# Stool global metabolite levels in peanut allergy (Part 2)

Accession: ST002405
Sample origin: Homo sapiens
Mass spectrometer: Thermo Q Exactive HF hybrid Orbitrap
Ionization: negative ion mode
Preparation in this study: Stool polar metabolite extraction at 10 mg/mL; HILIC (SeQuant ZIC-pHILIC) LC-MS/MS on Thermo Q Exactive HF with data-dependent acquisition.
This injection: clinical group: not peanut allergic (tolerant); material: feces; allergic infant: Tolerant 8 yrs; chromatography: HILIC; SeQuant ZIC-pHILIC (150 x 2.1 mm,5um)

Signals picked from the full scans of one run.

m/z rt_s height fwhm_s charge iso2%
91.9979 3 4.3e4 8 - -
117.0184 5 1.2e5 6 - -
179.0555 5 6.6e4 4 - -
211.0816 5 4.1e4 6 - -
209.0659 6 1.4e5 7 - -
131.0343 6 8.5e4 6 - -
207.0505 6 8.4e4 9 - -
113.0065 6 8.1e4 7 - -
137.0448 6 7.7e4 8 - -
143.0342 6 5.7e4 7 - -
135.0443 7 2.2e5 8 - -
71.0127 7 1.9e5 9 - -
85.0284 7 1.9e5 9 - -
145.0499 7 1.9e5 10 - -
125.0349 7 1.7e5 11 - -
179.0553 7 1.7e5 6 - -
210.0883 7 1.7e5 5 - -
199.0759 7 1.5e5 7 1 -
199.1698 7 1.4e5 16 1 -
122.0241 7 1.4e5 11 - -
164.0711 7 1.3e5 9 - -
98.9659 7 1.3e5 5 - -
150.0553 7 1.3e5 7 - -
100.0395 7 1.3e5 12 - -
80.9641 7 1.2e5 7 - -
151.0394 7 1.2e5 12 - -
142.0503 7 1.2e5 10 - -
131.0344 7 1.1e5 10 - -
108.0445 7 1.1e5 10 - -
124.0007 7 1.1e5 5 - -
159.0657 7 9.8e4 5 - -
193.0712 7 9.4e4 9 - -
84.9897 7 9.3e4 7 - -
127.0393 7 9.2e4 7 - -
144.0660 7 8.8e4 7 - -
128.0709 7 8.8e4 5 - -
165.0763 7 8.6e4 10 - -
224.1036 7 8.5e4 7 - -
110.0238 7 8.4e4 11 - -
114.9352 7 8.3e4 8 - -
136.0396 7 8.1e4 7 - -
144.0445 7 7.3e4 9 - -
154.0503 7 7.2e4 5 - -
134.0465 7 7.0e4 9 - -
140.0344 7 6.9e4 5 - -
137.0237 7 6.7e4 10 - -
135.0657 7 6.6e4 6 - -
279.2327 7 6.3e4 7 - -
126.0554 7 6.0e4 9 - -
151.0606 7 5.8e4 7 - -
207.0869 7 5.8e4 9 - -
299.2590 7 5.6e4 5 - -
152.0823 7 5.6e4 7 - -
227.2012 7 5.5e4 7 - -
139.0507 7 5.2e4 12 - -
184.0615 7 5.2e4 7 - -
160.0611 7 5.2e4 12 - -
113.0347 7 5.2e4 9 - -
228.1716 7 5.1e4 5 - -
181.0709 7 5.1e4 12 - -
156.0659 7 5.1e4 9 - -
121.0498 7 5.0e4 7 - -
104.9992 7 4.9e4 9 - -
96.0082 7 4.9e4 25 - -
125.0236 7 4.9e4 8 - -
166.0503 7 4.7e4 5 - -
137.0350 7 4.7e4 8 - -
99.0077 7 4.5e4 12 - -
137.1039 7 4.4e4 10 - -
178.0867 7 4.2e4 9 - -
241.2170 7 4.2e4 7 - -
151.0500 7 4.2e4 12 - -
127.0506 7 4.2e4 12 - -
183.1133 7 4.1e4 7 - -
141.0552 7 3.8e4 5 - -
145.0975 7 3.7e4 12 - -
162.0554 7 3.5e4 10 - -
138.0188 7 3.5e4 5 - -
169.0612 7 3.4e4 5 - -
147.0656 7 3.4e4 9 - -
146.0240 9 1.9e5 6 - -
165.0401 9 1.4e5 12 - -
129.0914 9 1.1e5 16 - -
233.1542 9 1.0e5 15 - -
215.0094 9 7.9e4 10 - -
85.9985 9 7.6e4 6 - -
74.0235 9 7.6e4 17 - -
297.2430 9 5.4e4 7 - -
171.0194 9 5.3e4 6 - -
133.0862 9 5.0e4 10 - -
83.0128 9 4.4e4 14 - -
93.0002 10 1.4e5 16 - -
114.9354 12 4.8e4 7 - -
128.0709 14 4.6e4 9 - -
116.9276 15 1.5e5 10 - -
103.0391 15 7.6e4 8 - -
93.0179 15 3.5e4 10 - -
235.1699 18 6.1e4 158 - -
86.0237 18 4.8e4 29 - -
131.0707 18 3.6e4 19 - -
